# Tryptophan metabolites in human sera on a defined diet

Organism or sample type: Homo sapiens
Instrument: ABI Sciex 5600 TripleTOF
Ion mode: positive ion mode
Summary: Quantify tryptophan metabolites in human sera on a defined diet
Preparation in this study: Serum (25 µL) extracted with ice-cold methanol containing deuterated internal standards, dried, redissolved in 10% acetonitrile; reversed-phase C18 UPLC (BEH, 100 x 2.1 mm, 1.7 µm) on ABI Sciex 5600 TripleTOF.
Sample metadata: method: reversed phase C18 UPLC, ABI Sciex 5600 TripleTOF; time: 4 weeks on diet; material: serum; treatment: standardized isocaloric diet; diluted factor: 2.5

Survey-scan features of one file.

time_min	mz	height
17.67	253.206	7.8e1
17.71	108.090	6.4e2
17.71	433.384	4.6e2
17.71	463.481	2.9e2
17.71	451.359	2.8e2
17.71	394.311	2.2e2
17.71	143.973	1.4e2
17.71	349.328	1.3e2
17.71	100.965	1.1e2
17.71	355.831	1.1e2
17.71	103.964	1.1e2
17.71	310.347	1.0e2
17.71	158.978	9.3e1
17.71	115.103	9.0e1
17.71	237.138	8.8e1
17.71	213.133	8.8e1
17.71	140.082	8.8e1
17.71	267.151	7.1e1
17.75	313.311	1.2e3
17.75	429.372	6.6e2
17.75	331.324	6.3e2
17.75	421.380	2.2e2
17.75	365.313	2.0e2
17.75	443.363	2.0e2
17.75	271.294	1.8e2
17.75	273.199	1.5e2
17.75	84.966	1.1e2
17.75	365.182	9.1e1
17.79	255.225	1.4e2
17.79	398.813	1.3e2
17.79	401.354	1.2e2
17.79	478.390	9.2e1
17.79	178.179	8.5e1
17.83	285.321	3.0e2
17.83	385.355	2.5e2
17.83	393.257	2.0e2
17.83	405.422	1.4e2
17.83	297.312	1.2e2
17.83	327.116	1.1e2
17.83	463.388	9.5e1
17.83	225.206	8.6e1
17.86	376.363	8.9e2
17.86	269.278	3.4e2
17.86	358.341	1.4e2
17.90	270.310	9.8e2
17.90	354.379	8.6e2
17.90	336.366	3.8e2
17.90	385.357	3.0e2
17.90	248.273	2.8e2
17.90	493.450	2.5e2
17.90	417.387	1.8e2
17.90	409.340	1.8e2
17.90	363.822	1.7e2
17.90	382.298	1.7e2
17.90	212.224	1.5e2
17.90	457.412	1.4e2
17.90	256.262	1.3e2
17.90	226.240	1.3e2
17.90	403.368	1.1e2
17.90	240.223	1.1e2
17.90	377.306	9.9e1
17.94	247.270	8.7e2
17.94	427.297	5.0e2
17.94	451.481	3.4e2
17.94	327.241	1.5e2
17.94	240.263	6.5e1
17.98	349.253	1.2e3
17.98	419.367	4.9e2
17.98	481.373	4.0e2
17.98	496.483	2.6e2
17.98	301.275	2.4e2
17.98	492.437	2.1e2
17.98	249.213	1.8e2
17.98	453.411	1.8e2
17.98	323.302	1.7e2
17.98	193.142	1.3e2
17.98	191.200	1.3e2
17.98	383.337	1.2e2
17.98	293.243	1.2e2
17.98	419.402	1.0e2
17.98	153.104	8.8e1
17.98	363.119	8.1e1
18.02	221.177	9.1e2
18.02	269.257	7.7e2
18.02	235.195	6.5e2
18.02	379.203	5.8e2
18.02	207.160	3.2e2
18.02	137.146	2.1e2
18.02	167.123	2.1e2
18.02	223.193	2.0e2
18.02	151.162	1.9e2
18.02	123.127	1.1e2
18.02	407.362	7.4e1
18.06	451.361	3.5e2
18.06	253.208	1.9e2
18.06	224.196	1.6e2
18.06	294.266	1.5e2
18.06	269.313	1.3e2
18.06	115.974	1.1e2
18.09	325.310	1.5e2
18.09	421.387	1.1e2
18.13	214.203	1.2e3
18.13	342.242	1.1e3
18.13	265.300	1.1e3
18.13	177.145	1.1e3
18.13	401.315	7.8e2
18.13	315.292	6.7e2
18.13	230.200	6.0e2
18.13	430.362	5.7e2
18.13	482.097	4.8e2
18.13	308.284	4.7e2
18.13	363.320	4.3e2
18.13	383.836	3.9e2
18.13	378.795	3.7e2
18.13	399.310	3.6e2
18.13	381.796	3.3e2
18.13	351.345	2.3e2
18.13	448.397	2.3e2
18.13	373.309	2.2e2
18.13	397.429	2.1e2
18.13	384.371	2.1e2
18.13	283.207	1.8e2
18.13	379.801	1.8e2
18.13	350.294	1.8e2
18.13	195.159	1.7e2
18.13	309.240	1.5e2
18.13	257.296	1.2e2
18.13	167.160	1.0e2
18.17	400.814	8.8e2
18.17	352.836	7.0e2
18.17	384.340	3.3e2
18.17	343.235	2.8e2
18.17	364.321	2.1e2
18.17	477.108	1.6e2
18.17	275.197	1.1e2
18.17	383.296	8.9e1
18.17	301.776	7.9e1
18.17	253.245	7.9e1
18.17	84.966	7.4e1
18.17	213.134	7.4e1
18.17	74.065	7.0e1
18.21	457.406	7.1e2
18.21	465.405	5.0e2
18.21	443.389	3.2e2
18.21	314.285	3.1e2
18.21	359.338	2.5e2
18.21	405.333	1.8e2
18.21	479.454	1.8e2
18.21	435.407	1.5e2
18.21	462.380	1.5e2
18.25	381.296	1.0e3
18.25	381.418	6.5e2
18.25	401.813	5.2e2
18.25	342.742	4.4e2
18.25	308.330	2.6e2
18.25	386.394	1.4e2
18.25	291.303	9.9e1
18.25	242.309	7.3e1
18.29	447.392	7.6e2
18.29	338.382	5.8e2
18.29	372.313	5.8e2
18.29	239.263	2.6e2
18.29	388.301	8.6e1
18.29	256.254	6.3e1
18.32	287.269	3.4e2
18.32	417.855	2.5e2
18.32	343.248	2.0e2
18.32	363.407	1.8e2
18.32	466.409	1.6e2
18.32	229.239	9.7e1
18.36	487.420	3.1e2
18.36	299.292	2.4e2
18.36	407.365	1.8e2
18.36	423.345	1.8e2
18.36	421.415	1.6e2
18.36	335.330	1.3e2
18.36	435.436	1.3e2
18.36	399.355	1.1e2
18.40	417.349	1.4e2
18.44	339.328	8.0e2
18.44	393.249	4.6e2
18.44	379.327	3.7e2
18.44	389.309	1.8e2
18.44	394.346	1.6e2
18.44	300.178	1.6e2
18.44	365.239	1.6e2
18.44	433.382	1.4e2
18.44	262.179	1.4e2
18.44	380.210	1.2e2
18.44	477.372	9.7e1
18.44	469.444	8.9e1
18.44	389.346	7.9e1
18.48	185.173	1.2e3
18.48	193.179	1.1e3
18.48	322.302	1.1e3
18.48	125.144	1.1e3
18.48	179.161	1.1e3
18.48	183.157	1.1e3
18.48	207.196	1.0e3
18.48	199.190	9.2e2
